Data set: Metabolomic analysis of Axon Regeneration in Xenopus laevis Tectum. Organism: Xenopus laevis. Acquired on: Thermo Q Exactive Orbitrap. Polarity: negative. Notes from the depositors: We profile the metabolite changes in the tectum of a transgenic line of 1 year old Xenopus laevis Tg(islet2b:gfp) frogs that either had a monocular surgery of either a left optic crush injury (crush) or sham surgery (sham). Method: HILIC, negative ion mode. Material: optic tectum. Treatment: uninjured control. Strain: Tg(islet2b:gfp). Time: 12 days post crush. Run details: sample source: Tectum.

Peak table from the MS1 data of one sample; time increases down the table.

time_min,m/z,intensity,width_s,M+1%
0.08,162.8382,1.9e5,5,-
0.08,180.8991,1.6e4,6,-
0.10,142.8956,3.2e4,5,-
0.12,177.8648,4.2e4,8,-
0.12,135.9700,2.3e4,6,-
0.12,166.0038,1.1e4,20,-
0.13,139.0010,1.9e5,10,-
0.13,221.8003,1.7e5,6,-
0.13,164.8353,9.5e4,6,-
0.13,381.1604,5.8e4,4,-
0.13,386.0749,5.6e4,7,-
0.13,159.8686,4.8e4,4,-
0.13,176.8167,2.9e4,16,-
0.13,594.3225,2.7e4,7,37
0.13,224.8033,2.4e4,7,-
0.13,345.1837,2.3e4,7,-
0.13,174.0940,1.9e4,18,-
0.13,314.1125,1.7e4,5,-
0.13,260.1407,1.4e4,19,-
0.13,220.8142,1.3e4,4,-
0.13,789.4070,9.7e3,14,-
0.13,321.1030,8.3e3,18,-
0.13,200.8714,7.4e3,14,-
0.13,219.0904,6.1e3,20,-
0.15,187.8604,1.6e5,5,5
0.15,82.9707,1.5e5,16,-
0.15,107.9927,8.9e4,4,-
0.15,205.8393,7.6e4,6,-
0.15,128.9586,5.2e4,6,-
0.15,142.8957,5.1e4,4,-
0.15,158.8458,3.1e4,7,-
0.15,248.9606,2.7e4,7,-
0.15,102.9557,2.4e4,5,-
0.15,196.9465,1.1e4,4,-
0.15,210.8837,1.1e4,21,-
0.15,89.0232,1.0e4,4,-
0.15,181.8993,1.0e4,15,-
0.15,215.8682,9.4e3,18,-
0.15,84.9499,9.1e3,12,-
0.17,148.9516,2.1e4,7,-
